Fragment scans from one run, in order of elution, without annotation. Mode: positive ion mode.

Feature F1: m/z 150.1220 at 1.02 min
# very strong
135.1029
# strong
134.0954
# medium
116.9312 120.0812 132.0781 136.1035
# weak
104.0103 107.0688 121.0846 134.9432 135.9067 148.1128

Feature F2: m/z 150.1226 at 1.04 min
# very strong
135.1042
# strong
136.1040
# medium
93.0547 94.0730 103.0525 116.9295 120.0813 121.0716 126.9216 132.9923 133.0910 134.0971 135.0173
# weak
116.0574 134.9503 135.1700

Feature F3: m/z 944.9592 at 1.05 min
# very strong
747.6838 900.7372
# strong
235.8734

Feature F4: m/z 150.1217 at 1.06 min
# very strong
135.1033
# strong
134.0951
# medium
93.0759 116.9296 118.0621 120.0816 136.1078 150.1252
# weak
103.0506 104.0104 107.0710 115.0520 121.0848 122.0195 123.0615 132.0851 148.1082

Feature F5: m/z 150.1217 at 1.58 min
# very strong
135.1019
# strong
120.0782 134.0963
# medium
90.8997 107.0751 110.9740 116.9357 122.0851 134.9523 136.1069 150.1256
# weak
121.0844

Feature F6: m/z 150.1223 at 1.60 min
# very strong
135.1030
# strong
120.0786 134.0966
# medium
93.0602 98.9741 106.0045 111.0127 116.9314 118.0574 122.0191 134.9384 136.1070 150.1245
# weak
106.0681 135.9436 136.1362

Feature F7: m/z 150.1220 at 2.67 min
# very strong
135.1039
# strong
120.0815 134.0951
# medium
104.0103 115.0540 119.0718 136.1092 137.0156
# weak
106.1051 121.0846

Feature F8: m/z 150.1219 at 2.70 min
# very strong
135.1033
# strong
134.0967
# medium
119.0723 120.0804
# weak
48.9925 93.0711 94.0825 105.0704 106.0684 108.0831 117.0693 118.0683 121.0851 132.0758 134.0247 134.8577 136.1075 148.1104

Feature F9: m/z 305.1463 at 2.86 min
# very strong
119.0827 149.0298 162.9253 207.9397 216.9899 219.9166 224.9117 238.8751 249.0391 254.8609 261.0426 263.9074 292.9255
# strong
132.9601 197.0154 201.0387 260.0500 301.8035

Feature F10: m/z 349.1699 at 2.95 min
# very strong
121.0255 156.0368 172.9933 189.9538 238.0914 260.9011 269.9043 285.0698
# strong
104.1037 165.8827 187.0820 204.9829 219.8782 234.0612 234.9359 245.0851 277.9144 307.8632

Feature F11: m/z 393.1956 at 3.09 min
# very strong
124.9963 129.9619 135.0428 137.0623 144.0050 167.0717 188.9650 204.0750 214.0275 222.8987 225.0520 247.1020 249.0957 258.9344 273.0789 280.9218 295.1574 356.8839

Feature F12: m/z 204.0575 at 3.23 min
# very strong
116.0480 162.0554
# strong
101.9512 117.0529 144.0435 163.0591
# medium
117.0326 124.9604 144.1122 145.0495 151.0064 155.0388 156.9727 157.9741 158.9963 162.0169 167.0456 176.9681

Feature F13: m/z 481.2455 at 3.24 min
# very strong
97.1003 191.0797 204.9512 232.9265 235.0880 239.0746 311.1257 337.0525 370.1364 379.0881 408.4007 462.1658
# strong
223.9870 264.0669 295.1123 321.0502 371.9766 472.1493

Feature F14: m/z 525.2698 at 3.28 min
# very strong
109.0651 170.0921 181.0795 185.0701 235.1339 268.9925 280.0848 283.0468 322.9753 360.1051 379.7745 387.0460 390.2160 420.4373 482.8912 491.9775
# strong
331.0945 414.9261

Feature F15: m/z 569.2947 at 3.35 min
# very strong
153.0875 179.9593 263.0850 270.0022 328.0814 329.1485 331.1454 344.8469 356.8874 359.9694 368.8401 384.0412 386.0719 463.0481
# strong
318.8791 326.2168 385.1340 413.8690

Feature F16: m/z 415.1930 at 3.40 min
# very strong
219.0982
# medium
220.1022 237.1116
# weak
63.0652 107.9648 121.0649 184.9593 221.1049 225.0548 230.0623 232.9420 238.1149 246.0955 260.0546 266.0047 270.1429 325.9149 328.8785

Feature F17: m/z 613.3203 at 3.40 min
# very strong
145.0648 350.9383 375.6671 413.2538 469.9600 483.1102 505.0995
# strong
185.0053 185.0757 197.0795 219.0938 253.1417 311.0243 352.9170 376.8792 407.8182 431.2838 453.2296

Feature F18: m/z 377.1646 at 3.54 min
# very strong
305.1552
# medium
155.0638 160.0598 167.0689 175.8819 193.8962 202.9534 206.9277 209.1610 233.9028 235.9648 258.0478 287.1412 305.0063 306.1595 307.1707 312.9048 333.1874

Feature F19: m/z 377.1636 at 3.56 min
# very strong
305.1576
# medium
108.9986 137.0551 155.9572 165.0711 178.1192 180.0714 191.0304 200.1506 207.0422 221.1192 223.9157 227.0626 260.9909 279.8818 329.1962 333.1946 375.2505

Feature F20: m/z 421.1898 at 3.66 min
# very strong
331.1786 349.1826
# strong
135.0820 137.0949 181.1199 217.0426 231.0597 237.1128 262.8624 291.0245 300.9984 307.0989 350.1878 350.9198 361.0352
# medium
113.0308 130.9985 393.1807

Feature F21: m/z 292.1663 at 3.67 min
# very strong
136.0610
# medium
108.0554 115.9652 119.0348 123.0062 126.9507 132.0529 150.0958 156.9580 165.0533 174.0761 175.0858 185.0812 189.1154 199.0345 208.0832 241.9516 256.1652

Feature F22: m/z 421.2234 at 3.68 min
# very strong
104.1097 134.1053 139.0779 198.1398 213.9720 232.9663 233.0969 239.1334 254.0069 285.9507 304.3255 324.8954
# strong
101.1161 145.0672 181.0154 199.0373 296.8727 419.2428

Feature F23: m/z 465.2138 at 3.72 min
# very strong
393.2092
# strong
267.9105 279.0837 371.2102 375.1991 376.1962
# medium
108.0865 184.0692 209.0260 267.1390 273.8967 340.9006 354.0250 360.9825 378.4500 383.2816 385.8183 394.2131

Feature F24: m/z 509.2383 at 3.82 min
# very strong
266.0569 276.0201 303.1569 309.1322 326.0806 428.5154 437.2377
# strong
150.1252 152.0086 182.0882 187.0875 214.9631 219.1029 247.0958 256.1972 287.0592 295.0651 422.8245

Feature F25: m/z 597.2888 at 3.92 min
# very strong
140.1396 170.1002 403.4659 487.4202 525.2849
# strong
105.0726 127.0361 165.0944 174.9860 187.0958 213.0214 231.1355 250.9525 259.0819 390.9209 391.1255 394.0277 448.9738

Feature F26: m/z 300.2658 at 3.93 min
# very strong
140.1420
# medium
111.0486 123.1189 137.0157 171.1225 193.9824 198.9167 199.9988 210.1496 229.0765 234.8998 234.9360 235.1711 238.9325 256.9345 256.9622 257.2482 263.7283

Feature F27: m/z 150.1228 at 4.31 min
# very strong
135.1030
# strong
134.0956
# medium
120.0800 150.1263
# weak
91.0529 92.0494 94.0643 96.0462 106.0655 107.0715 108.0780 111.0107 115.0512 116.9314 119.0711 122.0973 124.0744 136.1083

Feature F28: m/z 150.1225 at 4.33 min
# very strong
134.0964 135.1033
# strong
120.0804
# medium
136.1061
# weak
91.0687 95.0696 97.9670 97.9867 106.0643 107.0738 109.0817 117.0671 118.0641 121.0832 122.1012 133.0908 134.9384 135.0448

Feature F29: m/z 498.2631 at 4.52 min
# very strong
184.0712
# medium
104.1063 142.0247 149.0929 161.0963 185.0732 212.9427 224.0320 246.1111 259.1199 261.1485 286.0516 293.1331 342.1102 361.1598 429.0960 437.2125 462.2091

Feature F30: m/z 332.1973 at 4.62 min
# very strong
136.0604
# medium
123.0106 137.0646 169.0479 184.1186 228.0805 247.0926 267.9396
# weak
98.9803 109.0631 146.9092 165.0507 179.0501 194.9814 198.9138 242.2086 271.1318 289.0925

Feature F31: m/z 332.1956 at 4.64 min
# very strong
136.0611
# strong
137.0666
# medium
91.0534 119.0324 134.0336 153.0183 154.9421 162.9122 167.0737 185.1349 187.1033 201.0579 237.0755 248.9066 258.0058 268.9204 269.0999 332.1991

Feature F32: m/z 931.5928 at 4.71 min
# very strong
466.3142
# strong
412.2841 430.2892 467.3185
# medium
431.3038 448.3063 449.3148
# weak
213.1664 339.2524 365.0128 430.3669 466.3860 504.2680 512.2814 605.2674 646.2438 773.1078 802.9956

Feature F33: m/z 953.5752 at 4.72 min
# very strong
488.3000
# strong
489.2958
# medium
178.0954 179.0315 226.9517 357.1244 370.9683 431.2963 504.2546 537.2722 549.3141 653.2596 653.4885 681.2236 707.3051 785.8705 795.1927 888.0179

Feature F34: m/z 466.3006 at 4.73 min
# very strong
337.2519 412.2839
# strong
158.0806 227.1428 319.2405 338.2543
# medium
159.1140 185.1290 199.1476 209.1319 213.1633 225.1624 227.1792 228.1454 241.1950 295.2036 320.2463 413.2875

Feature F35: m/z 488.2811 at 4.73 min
# very strong
413.2629 470.2835
# strong
125.0564 143.0013 233.1609 290.9771 431.2778 452.2664 471.2997
# medium
210.0457 267.1356 281.0686 389.1794 395.2490 405.2344 422.7917 431.0899 484.2968

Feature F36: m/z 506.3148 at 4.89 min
# very strong
292.2605
# medium
164.1191 169.0999 182.1131 274.2543 293.2679 310.2700 318.7624 359.2229 407.2325 454.3157
# weak
94.0652 131.0839 135.1113 249.1242 279.1936 293.0042 347.2331

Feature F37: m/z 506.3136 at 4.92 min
# very strong
292.2639
# strong
127.0413 262.2494 274.2523 293.2653 310.2784
# medium
99.0436 117.0715 125.0864 156.0667 164.1086 185.1326 226.1101 272.2405 280.2983 285.0597 290.2509 394.4224

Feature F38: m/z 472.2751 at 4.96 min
# very strong
136.0621
# medium
101.0622 133.1003 147.0806 155.1061 162.0753 167.1052 169.1049 171.0281 191.1462 207.1056 219.1678 258.8641 267.0512 302.0907 323.2264 385.0057 401.0789

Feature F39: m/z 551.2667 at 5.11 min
# very strong
549.2639
# medium
68.9094 95.0094 133.0976 185.0429 198.8938 249.0795 259.1068 265.0963 273.0550 335.1443 335.1953 380.2592 510.2960 513.3667 519.9712 531.2911 548.3948

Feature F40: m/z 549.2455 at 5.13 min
# very strong
442.4779 547.2900
# strong
132.0942 137.1369 155.0094 159.9694 160.1305 162.1186 177.0851 184.0748 203.0898 215.0945 273.1412 306.2139 319.0963 324.1035 330.0963 463.0187

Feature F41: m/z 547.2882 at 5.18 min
# very strong
107.0873 153.0729 166.9559 201.0471 203.0726 217.0690 228.0565 250.1112 288.9911 303.1584 347.1757 355.1527 416.8626 469.0805 489.2231 545.3134
# strong
257.1121 329.1453

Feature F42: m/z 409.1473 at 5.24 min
# very strong
105.0686 108.0556 113.0967 171.0283 195.0958 203.1071 206.9312 206.9999 213.0827 215.0773 245.0718 249.0616 255.1030 258.9124 319.1679 324.8927 350.1791 351.1742

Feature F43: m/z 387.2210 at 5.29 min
# very strong
138.0614 169.0222 172.9491 184.0748 211.0422 269.1237 309.0800 319.1782 385.2323
# strong
95.0853 135.0475 193.1491 216.1057 228.1018 244.1174 252.2911 278.0807 307.0086

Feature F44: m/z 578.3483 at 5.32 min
# very strong
184.0742
# strong
104.1057 560.3589 561.3613
# medium
118.0898 124.9915 132.0991 145.0453 178.1136 305.1344 319.2233 331.1230 341.2010 359.1574 473.1398 478.0224 524.2409 575.7727

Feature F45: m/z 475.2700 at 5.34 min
# very strong
285.1902 323.0501 345.1902
# strong
167.0661 179.0365 183.0746 201.1201 202.0271 211.9822 229.1242 273.0977 287.2339 295.0918 295.8820 392.8896 437.1260 457.2330 472.2703

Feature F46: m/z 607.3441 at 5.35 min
# very strong
605.3613
# strong
107.0851 132.1007 249.1894 301.0876 320.2483 321.0786 336.1943 355.0657 381.1872 390.8804 408.4851 410.2165 457.3437 464.1444 497.3284 541.3105 547.3279

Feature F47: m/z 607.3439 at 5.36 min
# very strong
184.0728 331.0444 605.3544
# strong
169.0816 209.0116 254.1404 291.1368 332.1896 332.9373 358.8833 363.1790 374.1108 422.8492 438.0225 486.2831 492.5172 538.8515 559.1207

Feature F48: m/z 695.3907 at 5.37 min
# very strong
117.0695 171.9298 175.0386 227.0869 231.1688 242.1654 301.0262 319.1461 339.0072 415.1905 495.3125 502.2194 528.8732 538.2418 610.3068 688.3383 692.3751 693.3337

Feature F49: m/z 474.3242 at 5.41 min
# very strong
294.2790
# medium
133.1018 147.1171 264.2650 276.2671 277.2765 295.2840
# weak
105.0687 132.0899 161.1331 168.1749 210.2193 259.2459 265.2695 318.2833 322.9050 336.3008 409.3240

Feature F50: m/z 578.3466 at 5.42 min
# very strong
184.0735
# strong
104.1067 105.1135 307.1939 560.3481 576.3542
# medium
132.1059 136.0626 179.0746 185.0708 232.9974 235.1409 282.9040 298.8967 355.1461 422.7722 481.2632 557.3302

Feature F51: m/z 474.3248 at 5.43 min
# very strong
294.2784
# medium
93.0720 97.0301 109.1000 119.0871 142.0771 145.0506 147.1216 161.1297 175.1492 177.1619 203.1692 220.0968 264.2656 276.1392 295.2850 296.2878 359.1888

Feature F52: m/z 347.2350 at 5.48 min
# very strong
105.0683
# strong
103.0505 131.0828 133.0566 188.9130 198.0811 212.0986 243.1792 243.2163 273.9245
# medium
114.0870 129.9960 135.0821 140.9572 150.9798 164.9792 268.1254 307.1374

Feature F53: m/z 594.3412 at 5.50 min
# very strong
508.2864
# strong
104.1072 346.1818 426.2485 509.2902 510.3142 548.3478
# medium
132.1010 136.0622 176.0851 250.1238 348.2110 373.2065 373.9412 400.2352 427.2439 468.2606 576.3474

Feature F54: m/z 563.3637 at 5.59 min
# very strong
560.3935
# strong
103.0364 233.1123 234.1648 243.9307 251.1573 271.1941 337.1079 355.2166 387.1483 400.6562 461.1917 513.8503 517.8234 526.3404 560.4717 560.8873 561.3878

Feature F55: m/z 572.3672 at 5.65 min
# very strong
570.3850
# strong
269.1336 347.1947 377.1583 378.2490 399.1405 409.9318 415.1803 434.9252 437.3317 451.3217 455.6700 497.6542 540.5441 543.8342 547.8795 569.3837 569.8702

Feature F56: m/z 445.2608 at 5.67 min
# very strong
107.0876 121.1026 127.1103 133.1073 163.1416 167.0000 171.0075 175.9985 180.0933 206.1132 228.0630 253.9251 289.1778 341.1768 345.0807 367.2808 368.3023 383.0328

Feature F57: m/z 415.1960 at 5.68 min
# very strong
119.0858
# medium
107.0876 108.0908 120.0909 129.0562 133.0339 135.0782 150.1279 159.1149 171.0309 240.0952 247.1307 250.1904 257.2020 322.2293 331.0702 341.1327 350.9989

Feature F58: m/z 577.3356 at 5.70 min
# very strong
104.1072 184.0733 473.2855 560.3591
# strong
105.1239 143.0708 209.1417 294.1096 300.1576 339.0631 355.0340 356.9415 372.6544 474.2255 494.1453 516.8564 535.1773 575.3264

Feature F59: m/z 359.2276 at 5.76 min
# very strong
130.9991 132.0072
# strong
91.0528 95.0821 104.1037 107.1038 109.0195 110.9731 111.0213 117.0688 125.0163 132.0392 143.0060 145.0984 147.0298 167.0330 185.1108 240.0330

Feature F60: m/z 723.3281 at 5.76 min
# very strong
137.0599 184.0685 241.0516 359.2638 366.2115 389.1439 395.1500 397.1622 413.2297 423.2500 437.2602 495.1614 542.9194
# strong
244.9948 286.0282 522.8214 545.1754 671.8544

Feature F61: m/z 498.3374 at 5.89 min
# very strong
326.3010
# strong
104.1057 327.3122 438.3018
# medium
123.0770 181.0211 184.0694 191.0638 205.0487 213.0854 222.0737 276.1328 280.1521 288.1598 385.2363 461.2435 481.2844 489.3822

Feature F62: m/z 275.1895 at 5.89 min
# very strong
131.0010
# strong
117.0685 149.0094
# medium
91.0562 107.0257 109.0241 112.9927 119.0835 124.9932 133.1000 140.9976 162.9509 164.9487 167.0153 176.9396 192.0278 198.9366 210.9672

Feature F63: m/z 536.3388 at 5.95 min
# very strong
104.1068
# strong
534.3104 534.3610
# medium
150.1130 184.0823 189.0580 201.0076 229.0163 263.1433 309.1252 337.1007 371.2062 371.8545 375.2124 489.3069 493.3211 505.2073 533.2529

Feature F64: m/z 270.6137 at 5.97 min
# very strong
136.9312
# strong
118.9200 154.9409 210.9681 228.9759
# medium
105.0052 119.0871 137.0623 139.0664 140.9242 172.9481 175.1703 179.9729 188.0524 192.9585 235.0642 243.1264 247.9852

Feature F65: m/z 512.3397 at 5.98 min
# very strong
104.1083
# medium
125.1344 132.1015 141.0896 144.0839 184.0766 199.1554 203.1761 231.1294 245.0729 278.1436 335.9909 339.1428 403.2220 403.4978 455.2661 483.2071 497.1942

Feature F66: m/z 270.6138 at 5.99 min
# very strong
136.9312
# strong
154.9390 172.9509 192.9559 210.9655
# medium
118.9213 228.9747 263.0948
# weak
153.0151 176.9616 179.9727 183.0319 184.0430 195.0036 206.0670 211.9642 246.9850 249.9916

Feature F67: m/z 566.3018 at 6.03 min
# very strong
184.0726
# strong
146.9802 507.2503
# medium
104.1076 176.1194 185.0752 203.1751 205.0455 223.1449 341.1718 383.2486 385.2488 391.2269 510.2602
# weak
119.0999 191.1733 321.1929 467.2368

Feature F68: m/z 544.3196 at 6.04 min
# very strong
184.0717
# medium
185.0771 485.2051 486.2022
# weak
83.1036 125.0004 151.0726 159.1095 183.0513 187.1663 203.1790 207.0194 224.0975 347.2386 361.2657 372.3111 375.9063 423.1598

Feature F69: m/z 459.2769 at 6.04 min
# very strong
111.1157 185.1272 188.1068 229.1547
# strong
125.0986 152.0159 179.0341 190.0278 199.1524 204.1829 247.1676 259.1573 264.0511 287.2040 295.0239 314.2124 315.1126 440.2198

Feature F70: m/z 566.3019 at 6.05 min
# very strong
184.0730 204.0419
# strong
146.9829
# medium
106.0628 137.1438 185.0811 199.1552 214.9688 225.0698 317.2323 372.2842 383.2517 384.2597 391.3257 445.2112 459.2830 475.2730 507.2495

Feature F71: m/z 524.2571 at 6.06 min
# very strong
481.2327
# strong
482.2367
# medium
361.2736 463.2213
# weak
120.9652 145.9954 164.0074 176.9913 195.0022 362.2760 383.2528 401.2648 479.1917 483.2368 497.1953

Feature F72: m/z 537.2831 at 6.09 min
# very strong
184.0760
# strong
104.1057 119.0480 129.9891 175.1491 205.0855 222.0734 237.1098 275.0290 320.2545 338.2087 367.1834 371.1947 393.2140 455.1300 459.1382 465.1951 534.3637

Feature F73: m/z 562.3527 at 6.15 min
# very strong
104.1074 129.0560 263.1203 266.0504 288.9201 302.0789
# strong
106.0622 155.0664 201.1319 207.0998 245.1507 259.0721 320.2536 335.1961 367.1492 450.2480 461.2474 520.2084

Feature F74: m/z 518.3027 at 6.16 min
# very strong
146.9810 313.2711
# strong
459.2473
# medium
93.0682 117.0695 131.0885 164.9921 184.0736 217.1924 257.2432 278.1469 279.2300 298.1396 309.2492 314.2766 321.2570 347.1685 460.2540

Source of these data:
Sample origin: Acropora yongei
MS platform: maXis
Material: coral tissue extract
Extract: 70% methanol
Method: C18 UPLC, positive ESI, maXis Q-TOF
Data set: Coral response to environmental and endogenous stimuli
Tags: coral, bleaching, growth, ontogeny
MassIVE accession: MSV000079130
